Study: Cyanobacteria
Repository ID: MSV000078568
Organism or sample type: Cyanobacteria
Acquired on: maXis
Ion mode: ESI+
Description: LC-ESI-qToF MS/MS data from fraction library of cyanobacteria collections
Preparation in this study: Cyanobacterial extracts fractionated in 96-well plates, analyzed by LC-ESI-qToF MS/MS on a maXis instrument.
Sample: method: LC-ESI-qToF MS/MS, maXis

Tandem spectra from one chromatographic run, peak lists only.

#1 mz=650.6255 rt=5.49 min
STRONG (>25%) at m/z 403.084; 422.072; 438.047; 439.046; 440.049; 441.053.
MEDIUM (5-25%) at m/z 404.083; 405.082; 421.073; 424.077; 437.046; 458.021; 648.584; 649.081.

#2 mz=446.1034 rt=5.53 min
STRONG (>25%) at m/z 443.036; 444.032.
WEAK (<5%) at m/z 408.089; 442.035.

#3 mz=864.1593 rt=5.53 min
STRONG (>25%) at m/z 440.037; 442.035; 443.037; 444.032.
MEDIUM (5-25%) at m/z 441.040; 445.034; 446.031; 446.065.
WEAK (<5%) at m/z 447.034; 447.068; 448.068; 449.068.

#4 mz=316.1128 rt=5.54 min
STRONG (>25%) at m/z 280.110; 282.107.
MEDIUM (5-25%) at m/z 281.113; 283.107.
WEAK (<5%) at m/z 108.955; 110.952; 139.024; 141.089; 149.121; 201.089; 217.117; 279.800; 282.180; 283.929.

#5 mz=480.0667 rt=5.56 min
STRONG (>25%) at m/z 402.069; 438.043; 439.042; 440.044; 441.040; 442.063; 444.074; 478.042.
MEDIUM (5-25%) at m/z 139.030; 400.065; 422.096; 441.532; 443.067; 446.092.

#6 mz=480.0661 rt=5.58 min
STRONG (>25%) at m/z 442.063; 444.066; 478.045.
MEDIUM (5-25%) at m/z 400.071; 402.071; 403.076; 404.075; 424.080; 439.047; 440.059; 443.067; 445.081; 446.077; 448.062.

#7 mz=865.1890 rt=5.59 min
STRONG (>25%) at m/z 440.055; 442.053; 444.086; 446.086; 448.090.
MEDIUM (5-25%) at m/z 410.125; 412.123; 441.059; 443.056; 445.088; 447.090; 449.094; 450.097.
WEAK (<5%) at m/z 424.070.

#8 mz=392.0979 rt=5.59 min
STRONG (>25%) at m/z 352.100; 354.135; 356.132; 390.112.
MEDIUM (5-25%) at m/z 131.084; 157.037; 159.036; 316.123; 353.104; 354.034; 354.095; 355.139; 357.135; 358.132.

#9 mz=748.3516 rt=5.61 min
STRONG (>25%) at m/z 382.050; 384.047; 386.080; 388.080; 390.111; 507.194; 645.255; 663.265; 664.268; 665.264.
MEDIUM (5-25%) at m/z 385.048; 386.048; 601.259; 646.258.

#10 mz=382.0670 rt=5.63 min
STRONG (>25%) at m/z 191.074; 238.073; 314.126; 329.101; 344.052; 346.084; 347.106; 348.095; 350.104; 364.066; 375.136; 380.038; 380.090; 380.126.

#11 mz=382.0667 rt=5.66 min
STRONG (>25%) at m/z 129.068; 141.069; 199.167; 329.107; 332.068; 345.077; 347.087; 348.090; 350.106; 364.064; 366.088; 380.038; 380.132.
MEDIUM (5-25%) at m/z 311.111.

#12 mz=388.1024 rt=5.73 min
STRONG (>25%) at m/z 314.070; 350.038; 352.048; 354.049; 386.004.
MEDIUM (5-25%) at m/z 315.070; 316.068; 318.079; 351.041; 353.047; 355.056.
WEAK (<5%) at m/z 157.007; 356.061; 384.972.

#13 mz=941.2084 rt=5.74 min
STRONG (>25%) at m/z 446.017; 448.014; 481.988; 483.985; 485.981.
MEDIUM (5-25%) at m/z 447.020; 482.990; 484.986.
WEAK (<5%) at m/z 410.047; 412.043; 449.019; 450.010; 479.963; 486.984.

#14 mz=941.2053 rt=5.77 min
STRONG (>25%) at m/z 446.059; 448.058; 482.032; 484.030; 486.027.
MEDIUM (5-25%) at m/z 447.062; 449.061; 450.054; 478.002; 480.002; 481.006; 483.036; 485.032; 487.031.

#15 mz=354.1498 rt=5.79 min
STRONG (>25%) at m/z 352.119.
MEDIUM (5-25%) at m/z 277.177; 315.149; 316.139; 318.160; 319.164; 320.154.
WEAK (<5%) at m/z 155.024; 195.140; 317.147; 318.224; 320.101; 324.172; 333.132.

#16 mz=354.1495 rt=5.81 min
STRONG (>25%) at m/z 352.120.
MEDIUM (5-25%) at m/z 318.159; 319.161.
WEAK (<5%) at m/z 157.041; 265.132; 285.278; 304.312; 314.141; 315.147; 316.152; 320.155; 321.154; 324.167; 334.135.

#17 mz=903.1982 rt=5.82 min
STRONG (>25%) at m/z 446.102; 448.100; 478.048; 480.046; 482.044.
MEDIUM (5-25%) at m/z 410.126; 412.124; 442.070; 444.069; 447.106; 449.102; 450.096; 479.052; 481.050.

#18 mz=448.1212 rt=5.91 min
STRONG (>25%) at m/z 410.126; 412.123; 446.103.
MEDIUM (5-25%) at m/z 411.129; 413.125.
WEAK (<5%) at m/z 408.117; 409.114; 414.120.

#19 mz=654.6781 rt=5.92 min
STRONG (>25%) at m/z 389.128; 390.127; 407.116; 408.115; 409.114.
MEDIUM (5-25%) at m/z 371.141; 372.137; 391.127; 406.100; 410.113; 424.087; 425.086; 426.093; 626.286.

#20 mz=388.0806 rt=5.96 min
STRONG (>25%) at m/z 141.069; 157.041; 221.094; 257.073; 293.045; 329.024; 331.020; 386.079; 388.078.
MEDIUM (5-25%) at m/z 178.076; 193.097; 205.087; 294.050; 330.035.

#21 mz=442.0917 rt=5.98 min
STRONG (>25%) at m/z 236.012; 366.092; 439.063; 440.054.

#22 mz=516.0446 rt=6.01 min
STRONG (>25%) at m/z 478.046; 480.045; 482.042; 514.023.
MEDIUM (5-25%) at m/z 420.088; 442.068; 444.068; 446.066; 479.051; 481.049; 483.039; 484.037.
WEAK (<5%) at m/z 438.050; 474.009.

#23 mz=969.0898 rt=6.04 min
STRONG (>25%) at m/z 474.015; 476.013; 478.046; 480.044; 482.042; 514.024; 516.021; 518.018.
MEDIUM (5-25%) at m/z 475.018; 477.017; 481.047; 515.025; 517.024; 520.016.

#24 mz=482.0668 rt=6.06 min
STRONG (>25%) at m/z 402.090; 404.087; 480.044.
MEDIUM (5-25%) at m/z 196.064; 198.063; 403.093; 405.092; 406.088; 408.090; 444.078; 446.085; 448.093; 479.018.
WEAK (<5%) at m/z 160.087.

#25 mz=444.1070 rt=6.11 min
STRONG (>25%) at m/z 366.082; 366.114; 441.080; 442.073.
MEDIUM (5-25%) at m/z 424.093.

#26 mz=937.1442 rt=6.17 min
STRONG (>25%) at m/z 442.070; 444.068; 478.047; 480.044; 482.041.
MEDIUM (5-25%) at m/z 443.073; 445.072; 446.067; 479.049; 481.047; 483.044; 484.040.
WEAK (<5%) at m/z 447.067; 486.088.

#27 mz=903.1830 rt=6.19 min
STRONG (>25%) at m/z 412.139; 442.071; 444.076; 445.079; 446.081; 448.116; 450.113; 478.046; 480.044; 481.046; 482.042.
MEDIUM (5-25%) at m/z 447.085; 449.121; 479.048.

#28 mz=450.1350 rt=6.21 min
STRONG (>25%) at m/z 370.109; 412.140; 448.116.
MEDIUM (5-25%) at m/z 198.063; 200.059; 327.010; 362.988; 368.114; 369.113; 371.112; 372.105; 413.140; 414.139; 415.140.

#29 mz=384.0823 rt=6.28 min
STRONG (>25%) at m/z 352.121.
MEDIUM (5-25%) at m/z 165.046; 236.090; 311.121; 313.138; 314.134; 348.094; 349.122; 350.107; 351.113; 365.083; 366.118; 368.111; 382.115.

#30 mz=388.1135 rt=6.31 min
STRONG (>25%) at m/z 352.093; 353.094; 354.088; 386.032.
MEDIUM (5-25%) at m/z 320.145; 331.099; 349.091; 355.092; 385.038.
WEAK (<5%) at m/z 300.129; 314.107; 333.120; 351.981; 358.103.

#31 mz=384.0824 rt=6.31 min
STRONG (>25%) at m/z 331.102; 340.091; 345.052; 352.091; 382.107.
MEDIUM (5-25%) at m/z 170.002; 176.072; 193.094; 202.855; 342.104; 347.069; 348.067; 367.055; 368.082.

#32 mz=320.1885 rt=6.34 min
STRONG (>25%) at m/z 125.947; 137.057; 145.071; 157.009; 161.103; 168.886; 169.945; 219.027; 232.062; 237.999; 250.007; 260.997; 270.984; 277.078.

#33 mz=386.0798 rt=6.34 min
STRONG (>25%) at m/z 215.973; 310.015; 350.028; 352.061; 384.002.
MEDIUM (5-25%) at m/z 112.996; 190.990; 292.999; 343.991; 348.107; 352.024; 353.062; 384.052; 384.134.

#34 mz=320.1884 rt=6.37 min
STRONG (>25%) at m/z 108.070; 147.101; 151.084; 152.049; 157.029; 168.905; 178.116; 199.090; 203.089; 205.165; 213.103; 273.165; 282.089; 295.915.

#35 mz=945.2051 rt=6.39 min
STRONG (>25%) at m/z 448.116; 480.062; 482.060; 484.093; 486.092; 488.089.
MEDIUM (5-25%) at m/z 412.140; 444.087; 446.085; 450.116; 483.063; 485.097; 487.094; 489.092.

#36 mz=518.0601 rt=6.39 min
STRONG (>25%) at m/z 480.062; 482.060; 484.056; 516.039.
MEDIUM (5-25%) at m/z 444.086; 481.065; 483.064; 485.058.
WEAK (<5%) at m/z 302.143; 420.038; 446.085; 459.051; 479.042; 486.056.

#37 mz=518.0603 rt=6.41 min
STRONG (>25%) at m/z 480.063; 482.060; 484.057.
MEDIUM (5-25%) at m/z 481.067; 483.062; 485.061; 486.053; 516.038.
WEAK (<5%) at m/z 384.060; 422.041; 444.087; 446.082; 478.030; 483.560.

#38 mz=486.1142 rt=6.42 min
STRONG (>25%) at m/z 448.116; 484.060; 484.096.
MEDIUM (5-25%) at m/z 193.002; 362.982; 386.069; 412.146; 446.087; 447.084; 448.080; 450.118; 451.127; 452.116; 483.056.

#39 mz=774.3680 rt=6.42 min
STRONG (>25%) at m/z 370.142; 372.142; 374.142; 400.054; 402.058; 618.258; 730.306; 756.319; 757.334.
MEDIUM (5-25%) at m/z 249.085; 335.160; 371.146; 373.145; 375.249.

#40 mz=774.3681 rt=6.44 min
STRONG (>25%) at m/z 370.144; 372.141; 373.143; 374.140; 375.250; 400.059; 402.066; 404.076; 618.262; 619.261; 677.269; 730.300; 756.321; 757.319.

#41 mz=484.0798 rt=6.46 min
STRONG (>25%) at m/z 446.082; 482.060.
MEDIUM (5-25%) at m/z 410.106; 445.087; 447.089; 448.081; 481.029.
WEAK (<5%) at m/z 157.105; 386.081; 404.068; 408.112; 409.110; 444.087; 480.060.

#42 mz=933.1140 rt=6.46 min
STRONG (>25%) at m/z 476.032; 478.029; 480.028.
MEDIUM (5-25%) at m/z 444.086; 477.035; 479.033; 480.058; 481.029; 482.059; 484.056.
WEAK (<5%) at m/z 408.110; 446.082; 481.061; 483.062.

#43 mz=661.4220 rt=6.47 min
STRONG (>25%) at m/z 433.245; 521.269; 537.268; 548.309.
MEDIUM (5-25%) at m/z 366.098; 424.184; 442.055; 451.257; 459.043; 476.024; 522.282; 538.271; 547.338; 549.319.

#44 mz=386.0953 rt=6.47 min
STRONG (>25%) at m/z 140.156; 196.066; 216.013; 311.116; 347.098; 348.090; 349.093; 350.086; 352.123; 354.131; 365.077; 381.842; 383.653; 384.052.

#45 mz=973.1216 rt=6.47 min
STRONG (>25%) at m/z 476.030; 478.028; 480.061; 482.059; 484.057; 516.039; 518.037; 520.033.
MEDIUM (5-25%) at m/z 446.082; 477.034; 481.065; 483.065; 517.039; 519.038.

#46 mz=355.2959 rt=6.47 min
STRONG (>25%) at m/z 353.264.
MEDIUM (5-25%) at m/z 75.072; 121.064; 125.827; 134.975; 155.025; 156.061; 161.989; 165.046; 191.002; 191.060; 196.044; 199.007; 322.184.

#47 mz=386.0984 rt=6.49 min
STRONG (>25%) at m/z 98.990; 311.115; 312.116; 330.098; 347.091; 348.094; 349.097; 350.103; 352.118; 353.123; 365.087; 366.076; 367.078; 375.433.

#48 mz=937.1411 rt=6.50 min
STRONG (>25%) at m/z 444.086; 476.031; 478.029; 480.063; 482.060; 484.057.
MEDIUM (5-25%) at m/z 446.083; 448.079; 477.034; 479.030; 481.064; 483.065; 486.057.
WEAK (<5%) at m/z 445.087.

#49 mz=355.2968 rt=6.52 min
STRONG (>25%) at m/z 353.265.
MEDIUM (5-25%) at m/z 126.843; 141.024; 161.069; 195.040; 201.050; 209.187; 245.266; 268.724; 311.896; 327.093; 338.281; 340.352; 351.285.

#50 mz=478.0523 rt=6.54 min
STRONG (>25%) at m/z 444.053; 446.049.
MEDIUM (5-25%) at m/z 445.054; 475.995.
WEAK (<5%) at m/z 442.030; 461.016.

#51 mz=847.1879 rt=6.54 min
STRONG (>25%) at m/z 444.053; 446.051; 480.025; 482.024; 484.022.
MEDIUM (5-25%) at m/z 445.056; 447.053; 448.047; 477.999; 481.029; 483.028; 485.023; 486.018.
WEAK (<5%) at m/z 388.049.

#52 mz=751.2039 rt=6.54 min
STRONG (>25%) at m/z 386.052; 388.049.
MEDIUM (5-25%) at m/z 387.054; 389.052; 390.046.
WEAK (<5%) at m/z 354.108; 391.051; 392.042; 392.082; 392.167.

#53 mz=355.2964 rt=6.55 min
STRONG (>25%) at m/z 353.238.
MEDIUM (5-25%) at m/z 134.137; 139.087; 170.073; 209.172; 237.818; 257.937; 260.035; 289.849; 331.274.
WEAK (<5%) at m/z 213.186; 219.064; 322.163; 332.112.

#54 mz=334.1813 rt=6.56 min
STRONG (>25%) at m/z 160.066; 202.062; 256.142; 273.073; 275.069; 332.099.
MEDIUM (5-25%) at m/z 60.033; 145.032; 161.115; 198.032; 238.036; 290.086; 296.165; 331.997.

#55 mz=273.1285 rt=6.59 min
STRONG (>25%) at m/z 222.015; 223.010; 271.278.
MEDIUM (5-25%) at m/z 97.973; 121.046; 141.046; 181.981; 200.005; 214.005; 223.104; 232.017; 240.000; 253.018; 270.272.

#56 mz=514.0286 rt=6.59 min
STRONG (>25%) at m/z 475.959; 477.957; 479.953; 511.932.
MEDIUM (5-25%) at m/z 476.965; 478.959; 480.960; 481.945; 481.988.
WEAK (<5%) at m/z 442.015; 444.016; 457.980; 458.988; 495.319.

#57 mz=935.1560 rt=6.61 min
STRONG (>25%) at m/z 444.054; 446.052; 478.012; 480.015; 482.019.
MEDIUM (5-25%) at m/z 445.057; 479.015; 481.017; 484.028.
WEAK (<5%) at m/z 442.046; 447.054; 448.049; 483.020; 707.530.

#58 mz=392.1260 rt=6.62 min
STRONG (>25%) at m/z 354.109; 355.111; 356.105; 358.107; 390.085.
MEDIUM (5-25%) at m/z 165.039; 170.140; 190.008; 215.030; 237.159; 301.085; 318.136; 357.112; 361.115.

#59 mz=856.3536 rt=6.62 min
STRONG (>25%) at m/z 190.988; 446.051; 448.050; 482.020; 484.027; 485.026; 486.032; 489.990; 491.986; 493.983; 690.224; 820.275; 821.281; 822.284.

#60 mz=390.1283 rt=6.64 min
STRONG (>25%) at m/z 354.136; 355.139; 356.134; 388.077.
MEDIUM (5-25%) at m/z 98.976; 116.968; 134.972; 167.077; 235.864; 273.996; 312.171; 352.116; 357.137; 360.120.

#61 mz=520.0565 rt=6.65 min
STRONG (>25%) at m/z 480.031; 482.057; 484.055; 517.367; 518.033.
MEDIUM (5-25%) at m/z 388.077; 443.087; 446.090; 479.028; 481.027; 483.024; 483.062; 485.058; 518.369.

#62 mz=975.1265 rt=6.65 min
STRONG (>25%) at m/z 444.084; 446.084; 476.033; 478.031; 479.039; 480.045; 482.054; 483.070; 484.067; 486.079; 514.007; 516.006; 518.037; 520.031.

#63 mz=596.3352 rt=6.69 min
STRONG (>25%) at m/z 103.053; 131.048; 195.096; 205.064; 226.086; 232.093; 266.111; 348.208; 349.226; 353.192; 387.202; 393.220; 564.598; 580.020.

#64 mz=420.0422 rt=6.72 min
STRONG (>25%) at m/z 386.082; 388.078; 418.026.
MEDIUM (5-25%) at m/z 366.084; 387.085.
WEAK (<5%) at m/z 105.069; 329.109; 347.096; 349.105; 382.169; 383.071; 384.167; 406.098; 418.105.

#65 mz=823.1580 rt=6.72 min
STRONG (>25%) at m/z 386.082; 388.078; 422.058; 424.056; 426.054; 426.088; 428.086.
MEDIUM (5-25%) at m/z 390.113; 392.109; 418.026; 420.025; 423.062; 425.059; 430.083.

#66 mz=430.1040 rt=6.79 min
STRONG (>25%) at m/z 390.111; 392.110; 393.112; 394.108; 428.087.
MEDIUM (5-25%) at m/z 318.159; 354.135; 356.134; 357.137; 358.131; 390.077; 391.086; 427.070; 427.082.

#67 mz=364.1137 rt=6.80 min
STRONG (>25%) at m/z 93.069; 131.091; 175.004; 194.048; 196.044; 196.064; 236.057; 271.100; 286.306; 288.125; 308.084; 322.092; 324.104; 330.139.

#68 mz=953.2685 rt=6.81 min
STRONG (>25%) at m/z 450.132; 452.130; 486.109; 488.106; 490.104.
MEDIUM (5-25%) at m/z 414.156; 415.160; 416.153; 453.133; 454.127; 487.112; 489.110; 491.105; 492.101.

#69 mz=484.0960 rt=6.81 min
STRONG (>25%) at m/z 414.154; 446.096; 448.100; 450.131; 452.128; 482.078.
MEDIUM (5-25%) at m/z 404.072; 406.104; 411.147; 413.141; 416.153; 447.103; 449.102; 451.133.

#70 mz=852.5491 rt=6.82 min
STRONG (>25%) at m/z 290.247; 291.250; 450.130; 452.126; 486.109; 488.107; 490.107.
MEDIUM (5-25%) at m/z 110.056; 414.152; 416.153; 422.054; 460.032; 484.074; 619.387.

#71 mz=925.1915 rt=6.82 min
STRONG (>25%) at m/z 416.153; 452.131; 464.126; 486.107; 488.106; 489.108; 490.104.
MEDIUM (5-25%) at m/z 414.157; 424.053; 450.130; 460.030; 466.125; 487.113; 922.007.

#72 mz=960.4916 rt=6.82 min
STRONG (>25%) at m/z 452.129; 454.124; 488.108; 490.101; 491.105; 492.102; 499.261; 500.259.
MEDIUM (5-25%) at m/z 359.154; 409.199; 416.151; 453.133; 489.106; 496.068.

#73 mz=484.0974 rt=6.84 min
STRONG (>25%) at m/z 446.100; 447.104; 448.097; 450.126; 482.073.
MEDIUM (5-25%) at m/z 414.158; 416.160; 449.099; 451.138; 452.127.
WEAK (<5%) at m/z 120.081; 198.058; 404.096; 415.151.

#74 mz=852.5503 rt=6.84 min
STRONG (>25%) at m/z 290.246; 446.101; 448.098; 450.132; 482.077; 484.074; 486.074; 486.102; 488.105.
MEDIUM (5-25%) at m/z 116.069; 291.248; 485.074; 486.307; 802.472.

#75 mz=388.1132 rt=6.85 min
STRONG (>25%) at m/z 198.059; 240.072; 333.138; 343.224; 350.184; 352.116; 352.178; 353.124; 356.150; 386.070; 386.157.
MEDIUM (5-25%) at m/z 117.092; 234.127; 309.198.

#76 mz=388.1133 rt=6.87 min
STRONG (>25%) at m/z 194.109; 307.187; 308.178; 309.200; 310.207; 319.179; 346.141; 350.179; 353.181; 354.123; 356.142; 373.319; 374.158; 386.157.

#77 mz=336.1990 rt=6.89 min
STRONG (>25%) at m/z 97.098; 108.075; 128.142; 157.075; 167.021; 170.158; 196.042; 222.217; 223.088; 260.199; 292.137; 294.174; 300.208; 334.151.

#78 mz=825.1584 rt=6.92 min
STRONG (>25%) at m/z 386.081; 388.078; 422.057; 424.055; 426.052.
MEDIUM (5-25%) at m/z 387.083; 389.082; 390.075; 423.060; 425.058; 427.055; 428.050.
WEAK (<5%) at m/z 391.077; 392.073.

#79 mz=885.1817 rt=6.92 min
STRONG (>25%) at m/z 448.098; 482.078; 484.076; 486.072.
MEDIUM (5-25%) at m/z 446.101; 447.102; 449.101; 450.096; 480.043; 483.080; 485.080; 487.074; 488.069.
WEAK (<5%) at m/z 481.049.

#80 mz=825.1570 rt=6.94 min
STRONG (>25%) at m/z 386.081; 388.078; 422.054; 424.055; 426.052.
MEDIUM (5-25%) at m/z 387.084; 389.081; 390.075; 420.042; 423.056; 425.057; 427.054; 428.049.
WEAK (<5%) at m/z 421.044.

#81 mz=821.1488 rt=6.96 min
STRONG (>25%) at m/z 386.064; 388.062; 420.024; 422.025; 424.029.
MEDIUM (5-25%) at m/z 387.067; 421.026; 423.027; 425.030; 426.034.
WEAK (<5%) at m/z 389.064; 390.059; 427.040; 428.041.

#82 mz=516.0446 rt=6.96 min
STRONG (>25%) at m/z 478.025; 480.023; 481.027; 482.020.
MEDIUM (5-25%) at m/z 479.028; 483.021; 513.999.
WEAK (<5%) at m/z 162.979; 177.921; 317.202; 478.108; 478.767; 484.018; 484.123.

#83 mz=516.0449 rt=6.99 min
STRONG (>25%) at m/z 478.027; 480.024; 482.021.
MEDIUM (5-25%) at m/z 479.030; 481.027; 483.022; 484.020; 514.000.
WEAK (<5%) at m/z 479.106; 484.047.

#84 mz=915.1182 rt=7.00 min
STRONG (>25%) at m/z 478.026; 480.023; 482.020; 514.002; 516.000; 517.996.
MEDIUM (5-25%) at m/z 422.021; 479.030; 481.027; 483.023; 515.003; 517.002; 519.000; 519.999.

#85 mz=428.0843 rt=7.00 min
STRONG (>25%) at m/z 390.070; 426.052.
MEDIUM (5-25%) at m/z 352.110; 354.101; 355.105; 388.066; 389.071; 391.083; 392.071; 412.046; 425.023; 425.052; 425.105.
WEAK (<5%) at m/z 353.104.

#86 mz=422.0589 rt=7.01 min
STRONG (>25%) at m/z 420.044.
MEDIUM (5-25%) at m/z 352.121; 386.081; 388.088; 390.091.
WEAK (<5%) at m/z 157.041; 198.066; 353.129; 355.283; 366.077; 387.085; 389.084; 392.087; 394.091.

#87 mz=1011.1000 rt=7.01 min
STRONG (>25%) at m/z 478.047; 480.045; 482.043; 514.024; 516.022; 518.021.
MEDIUM (5-25%) at m/z 479.050; 481.049; 483.044; 515.026; 517.025; 519.023; 520.018; 520.051.

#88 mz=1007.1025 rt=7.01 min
STRONG (>25%) at m/z 478.048; 480.045; 482.042; 514.025; 516.022; 518.020.
MEDIUM (5-25%) at m/z 479.050; 481.048; 483.045; 515.027; 517.025; 519.021; 520.022; 520.051.

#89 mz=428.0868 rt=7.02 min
STRONG (>25%) at m/z 390.091; 426.070.
MEDIUM (5-25%) at m/z 311.291; 352.120; 353.122; 354.118; 388.091; 391.098; 392.092; 393.108; 425.073; 426.151.
WEAK (<5%) at m/z 212.111; 389.085.

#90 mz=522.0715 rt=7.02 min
STRONG (>25%) at m/z 482.043; 483.047; 484.043; 484.074; 486.075; 520.052.
MEDIUM (5-25%) at m/z 447.095; 448.099; 481.046; 485.040; 485.078; 487.074; 488.073; 519.019.

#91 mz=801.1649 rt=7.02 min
STRONG (>25%) at m/z 194.048; 196.044; 398.060; 399.064; 400.058; 401.062; 402.054; 402.088; 404.088; 406.083.
MEDIUM (5-25%) at m/z 311.253; 358.046; 403.095; 405.093.
